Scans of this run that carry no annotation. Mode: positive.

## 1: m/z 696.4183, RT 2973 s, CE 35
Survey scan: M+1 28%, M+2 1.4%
235.0854 <155>
236.0657 <109>
237.0547 <155>
278.9677 <171>
280.0624 <77>
280.9996 <92>
317.1570 <67>
318.2016 <87>
323.0004 <96>
323.8979 <63>
325.0405 <89>
366.8887 <82>
368.1321 <102>
369.1848 <41>
410.9996 <53>
412.0027 <51>
413.0892 <73>
455.0638 <49>
455.9923 <38>
457.0211 <67>
566.0734 <37>
661.5023 <130>
662.3063 <690>
663.2249 <999>
666.3694 <50>
679.2432 <35>
682.2016 <98>
682.8862 <36>

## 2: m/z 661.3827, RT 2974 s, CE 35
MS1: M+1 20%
191.1224 <79>
267.0855 <66>
269.0922 <362>
300.9415 <77>
303.1468 <170>
305.2925 <118>
314.9718 <162>
321.1900 <55>
357.0580 <179>
367.1699 <142>
479.3123 <81>
507.9736 <107>
516.0281 <105>
568.1174 <87>
587.0411 <188>
599.5208 <44>
601.0385 <122>
610.9631 <121>
617.5997 <85>
629.2300 <999>
643.1627 <613>
643.9475 <51>

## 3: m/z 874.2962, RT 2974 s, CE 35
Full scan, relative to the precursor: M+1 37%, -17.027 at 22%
277.0427 <145>
295.1303 <295>
301.1727 <355>
303.1265 <129>
429.6938 <194>
433.4643 <682>
463.5564 <177>
550.3713 <532>
591.1865 <194>
599.5492 <306>
604.5496 <306>
605.7259 <559>
609.2839 <258>
615.4177 <145>
712.4789 <332>
713.6628 <671>
727.2398 <500>
728.4025 <862>
737.4877 <252>
827.5441 <129>
831.5276 <297>
843.1502 <360>
850.2885 <145>
856.9958 <272>
857.6035 <999>
860.8788 <145>

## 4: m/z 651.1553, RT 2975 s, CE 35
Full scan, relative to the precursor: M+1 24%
271.0861 <999>
272.0504 <969>
404.2440 <21>
433.0581 <28>
434.1062 <60>
475.0352 <21>
476.1400 <45>
502.2008 <23>
519.0930 <228>
520.1000 <940>
565.2463 <23>
566.1671 <97>

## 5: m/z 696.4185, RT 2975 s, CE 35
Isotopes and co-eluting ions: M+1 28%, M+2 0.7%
234.9287 <120>
236.0717 <106>
237.0742 <81>
278.7808 <88>
279.8727 <69>
281.1393 <82>
317.2371 <25>
318.1935 <41>
323.1462 <60>
324.2379 <52>
325.0647 <43>
366.9891 <60>
367.9857 <40>
369.1027 <64>
412.8571 <64>
454.8819 <40>
456.1016 <45>
457.1643 <50>
500.0325 <27>
501.0037 <25>
543.1030 <38>
544.9968 <44>
566.0007 <24>
619.9235 <27>
621.1118 <36>
662.2594 <490>
663.2128 <999>
682.1819 <71>

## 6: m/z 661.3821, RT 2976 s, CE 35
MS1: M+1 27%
258.0847 <43>
295.1293 <52>
314.0427 <60>
321.3527 <49>
323.0988 <39>
345.0985 <39>
347.1237 <58>
367.0543 <67>
424.7799 <153>
436.5269 <135>
441.1456 <31>
463.9883 <74>
475.1704 <31>
476.2529 <74>
528.9562 <35>
542.4999 <91>
569.2672 <99>
585.4345 <62>
606.0866 <151>
615.1981 <36>
625.6644 <165>
629.2171 <999>
643.2357 <519>
644.4475 <35>
647.8214 <57>

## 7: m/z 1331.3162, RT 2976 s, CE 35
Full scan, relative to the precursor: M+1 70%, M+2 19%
952.3497 <999>

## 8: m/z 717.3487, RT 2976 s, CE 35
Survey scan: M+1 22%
537.3812 <26>
581.4160 <207>
641.2480 <32>
685.3615 <999>
699.3587 <57>

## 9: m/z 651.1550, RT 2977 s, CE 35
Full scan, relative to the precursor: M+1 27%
235.0185 <24>
271.0641 <922>
272.0684 <652>
273.1630 <674>
405.1815 <24>
434.2430 <35>
435.1362 <29>
474.7418 <25>
477.0015 <85>
519.1538 <161>
520.0008 <203>
521.0364 <999>
565.1861 <38>
567.1822 <75>
609.2833 <23>
617.2242 <61>
639.1030 <60>

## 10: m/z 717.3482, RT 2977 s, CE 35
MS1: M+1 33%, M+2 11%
581.3897 <218>
641.3174 <25>
657.2696 <21>
685.1784 <999>
699.3982 <33>

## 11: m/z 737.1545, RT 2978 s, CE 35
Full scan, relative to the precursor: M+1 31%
271.1311 <999>
427.2740 <22>
433.0980 <35>
475.2377 <39>
489.1390 <82>
519.1721 <584>
575.4512 <34>
651.0391 <165>
718.2905 <37>
719.1306 <40>

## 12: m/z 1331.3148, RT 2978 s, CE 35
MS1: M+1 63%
1278.4664 <999>
1288.7830 <230>

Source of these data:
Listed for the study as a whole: Petroselinum crispum, blank sample
Acquired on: LTQ-FT (Thermo Fisher Scientific)
This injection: cultivar: Paramount; tissue: shoot; organism: Petroselinum crispum
Dataset: LC-MS analysis of parsley
